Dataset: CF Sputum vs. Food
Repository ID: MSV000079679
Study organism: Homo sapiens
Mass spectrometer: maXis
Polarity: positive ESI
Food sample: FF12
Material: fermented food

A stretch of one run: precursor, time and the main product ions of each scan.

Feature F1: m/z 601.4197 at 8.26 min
MZ, Rel. Int.
137.063, 528
174.070, 597
277.143, 520
279.153, 512
286.307, 791
301.210, 721
304.257, 714
305.181, 590
321.243, 1885
322.270, 1893
323.197, 10000
324.200, 2273
331.231, 504
347.256, 1008

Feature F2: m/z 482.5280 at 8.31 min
MZ, Rel. Int.
77.039, 1533
102.079, 1578
107.052, 1533
223.060, 1831
226.256, 2289
230.248, 1556
236.262, 1740
237.118, 1785
254.283, 1991
258.277, 2426
308.855, 1556
464.507, 2517
480.551, 4622
482.527, 10000

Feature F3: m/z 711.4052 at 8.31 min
MZ, Rel. Int.
164.948, 1381
220.174, 1360
270.317, 1360
304.262, 2008
323.198, 1506
347.252, 2196
348.260, 1987
387.271, 1674
401.978, 1422
402.935, 1465
413.263, 1715
441.232, 1360
633.445, 1987
711.407, 10000

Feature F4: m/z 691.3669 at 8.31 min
MZ, Rel. Int.
130.165, 1370
237.115, 1456
298.337, 1478
335.184, 1565
347.258, 1565
363.257, 1870
365.152, 2065
379.271, 1500
391.284, 1500
393.206, 1543
415.162, 1414
436.270, 1522
675.460, 1392
691.367, 10000

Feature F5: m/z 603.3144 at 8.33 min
MZ, Rel. Int.
125.104, 1185
221.125, 1201
279.157, 1390
301.137, 2037
319.257, 1375
321.241, 1532
323.197, 3049
338.228, 1343
347.257, 2037
348.261, 1580
349.270, 1390
361.262, 1248
489.157, 1185
603.316, 10000

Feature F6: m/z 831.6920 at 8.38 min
MZ, Rel. Int.
101.087, 717
110.103, 685
113.089, 717
184.071, 10000
185.077, 1359
198.225, 804
265.250, 696
365.114, 717
378.309, 674
405.389, 663
501.357, 717
575.506, 1207
576.617, 717
831.691, 1305

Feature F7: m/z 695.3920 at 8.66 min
MZ, Rel. Int.
115.076, 871
337.348, 871
349.278, 1628
350.280, 928
351.243, 1120
363.284, 939
365.261, 1991
367.302, 848
369.119, 961
369.236, 1810
391.274, 984
395.324, 1143
399.174, 1041
695.392, 10000

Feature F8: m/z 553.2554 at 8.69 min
MZ, Rel. Int.
119.085, 778
143.071, 516
165.056, 538
183.117, 524
184.067, 487
245.225, 669
286.310, 764
419.183, 1142
471.251, 553
533.247, 582
537.126, 538
546.658, 495
550.642, 524
553.256, 10000

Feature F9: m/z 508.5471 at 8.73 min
MZ, Rel. Int.
86.093, 758
95.070, 824
121.099, 978
121.918, 758
225.185, 769
226.059, 769
254.279, 1219
256.261, 2340
282.315, 1044
284.297, 1516
286.354, 978
374.272, 846
492.551, 857
508.547, 10000

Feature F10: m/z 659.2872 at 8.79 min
MZ, Rel. Int.
93.076, 1472
124.085, 1515
173.133, 1559
321.237, 2164
323.182, 2705
333.243, 2295
333.284, 3831
335.235, 1580
347.256, 3140
348.227, 1710
348.256, 2576
351.234, 1602
393.298, 1602
659.287, 10000

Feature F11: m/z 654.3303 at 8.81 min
MZ, Rel. Int.
298.274, 1333
298.918, 1306
321.239, 1477
347.256, 3286
351.248, 1147
393.090, 2163
525.182, 2388
526.182, 1095
581.242, 10000
582.245, 4392
637.305, 5869
637.589, 1649
638.307, 2454
640.307, 1372

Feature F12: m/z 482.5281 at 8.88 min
MZ, Rel. Int.
95.083, 859
126.129, 802
181.116, 679
223.075, 623
226.255, 1038
254.284, 3406
258.282, 1415
282.323, 726
286.303, 821
424.451, 707
464.466, 745
464.516, 1141
480.549, 2576
482.529, 10000

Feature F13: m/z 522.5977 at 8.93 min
MZ, Rel. Int.
54.007, 194
125.074, 206
132.057, 220
163.146, 346
184.074, 189
254.284, 329
264.267, 217
270.246, 334
270.313, 438
280.931, 194
307.223, 220
431.731, 186
507.828, 189
522.598, 10000

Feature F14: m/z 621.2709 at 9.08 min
MZ, Rel. Int.
293.209, 2795
294.212, 2141
295.190, 948
321.239, 1436
329.240, 1270
350.288, 1166
351.285, 6963
352.291, 2192
489.327, 987
533.255, 2128
561.247, 3730
562.265, 1025
593.280, 1705
621.270, 10000

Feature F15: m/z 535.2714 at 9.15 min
MZ, Rel. Int.
107.084, 575
219.173, 840
255.287, 555
264.267, 2299
282.277, 790
316.323, 560
434.207, 520
435.252, 1289
447.217, 640
463.285, 480
506.234, 485
507.274, 1520
508.269, 475
535.269, 10000

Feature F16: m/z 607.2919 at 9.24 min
MZ, Rel. Int.
104.071, 1863
109.102, 2109
171.122, 1863
230.879, 1973
266.301, 2028
277.211, 2629
294.190, 2000
321.241, 3289
327.227, 4521
339.243, 1836
347.259, 1891
429.322, 1781
605.481, 2000
607.291, 10000

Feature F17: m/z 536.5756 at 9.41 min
MZ, Rel. Int.
215.101, 559
252.266, 619
264.268, 4441
265.273, 827
271.319, 626
282.279, 753
284.292, 1565
425.865, 619
435.255, 745
448.300, 663
449.231, 514
506.221, 730
533.244, 738
536.575, 10000

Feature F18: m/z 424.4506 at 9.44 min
MZ, Rel. Int.
109.100, 1255
117.068, 1316
121.029, 1721
129.072, 1295
159.083, 1700
200.196, 2106
201.132, 1356
263.279, 1276
283.241, 1620
287.269, 1377
313.329, 1295
324.135, 1437
324.327, 3157
424.452, 10000

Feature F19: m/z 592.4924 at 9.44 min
MZ, Rel. Int.
110.072, 1893
123.123, 1893
124.083, 1626
133.063, 1626
163.144, 1648
167.074, 1604
177.091, 1693
181.106, 1626
256.270, 1581
279.229, 1960
291.201, 2539
298.311, 10000
590.414, 1715
592.491, 7686

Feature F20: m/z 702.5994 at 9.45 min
MZ, Rel. Int.
184.073, 4395
209.158, 1726
279.194, 1390
291.201, 1525
329.204, 1479
377.259, 1906
387.234, 1390
403.324, 2108
407.317, 1458
407.381, 1749
522.545, 1682
601.506, 1659
641.420, 1436
702.598, 10000

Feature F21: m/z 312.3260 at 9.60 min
MZ, Rel. Int.
77.036, 1783
88.074, 1558
102.029, 1693
110.070, 1444
134.884, 1377
148.086, 1265
172.085, 1760
186.056, 1693
191.078, 1512
199.986, 1829
230.132, 1648
254.135, 1941
310.314, 1512
312.324, 10000

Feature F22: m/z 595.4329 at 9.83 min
MZ, Rel. Int.
133.084, 2725
155.102, 1785
263.233, 1901
298.310, 1958
311.295, 1804
315.199, 1785
317.206, 1670
318.212, 2649
536.429, 1632
577.412, 2917
578.432, 2917
593.277, 1996
593.420, 1689
595.433, 10000

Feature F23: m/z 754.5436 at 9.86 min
MZ, Rel. Int.
86.094, 314
104.106, 423
159.114, 318
184.073, 10000
185.073, 518
191.076, 395
210.154, 328
239.054, 314
280.265, 385
321.293, 304
457.326, 556
480.326, 338
580.562, 318
754.541, 8638

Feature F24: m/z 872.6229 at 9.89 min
MZ, Rel. Int.
184.071, 2338
305.100, 2542
323.114, 9229
324.117, 3066
325.119, 1257
341.121, 1176
361.167, 1284
362.159, 1257
379.176, 2717
397.183, 2947
509.311, 2920
551.318, 1271
870.597, 3972
872.624, 10000

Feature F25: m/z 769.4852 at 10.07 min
MZ, Rel. Int.
133.085, 797
184.071, 4446
185.070, 876
195.001, 1323
308.233, 789
313.275, 1418
336.264, 876
353.306, 829
425.285, 996
481.327, 773
491.260, 2374
519.292, 1498
592.536, 829
769.485, 10000

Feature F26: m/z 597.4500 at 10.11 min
MZ, Rel. Int.
111.118, 1075
126.130, 1140
184.897, 1140
197.155, 1058
205.155, 1108
206.207, 1157
245.229, 1677
296.267, 1172
298.312, 1400
319.226, 1987
320.220, 1157
398.384, 1628
595.429, 2134
597.450, 10000

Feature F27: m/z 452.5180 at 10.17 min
MZ, Rel. Int.
85.098, 1329
86.095, 1371
96.088, 1393
111.119, 1266
121.077, 1309
151.074, 1393
226.256, 1266
273.274, 1371
281.230, 1414
301.145, 1477
376.352, 1625
436.495, 1371
439.668, 1498
452.519, 10000

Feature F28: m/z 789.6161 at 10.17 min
MZ, Rel. Int.
86.095, 246
121.066, 226
184.074, 10000
185.077, 1001
279.084, 363
323.118, 357
360.150, 265
362.149, 265
482.532, 220
659.469, 226
677.407, 229
785.558, 214
787.612, 249
789.619, 956

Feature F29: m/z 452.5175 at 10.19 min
MZ, Rel. Int.
96.092, 1235
97.100, 1196
101.074, 1353
107.085, 1902
109.080, 1392
118.094, 1216
121.066, 1235
149.022, 2354
181.103, 1294
198.141, 1372
219.135, 1274
409.280, 1412
438.331, 1255
452.517, 10000

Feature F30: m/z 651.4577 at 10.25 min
MZ, Rel. Int.
112.121, 1919
173.133, 1838
235.172, 1838
262.253, 1892
264.271, 2108
280.264, 3594
284.294, 2622
315.190, 2271
317.206, 2703
335.255, 1810
401.313, 2000
636.592, 2000
649.445, 10000
651.462, 9648
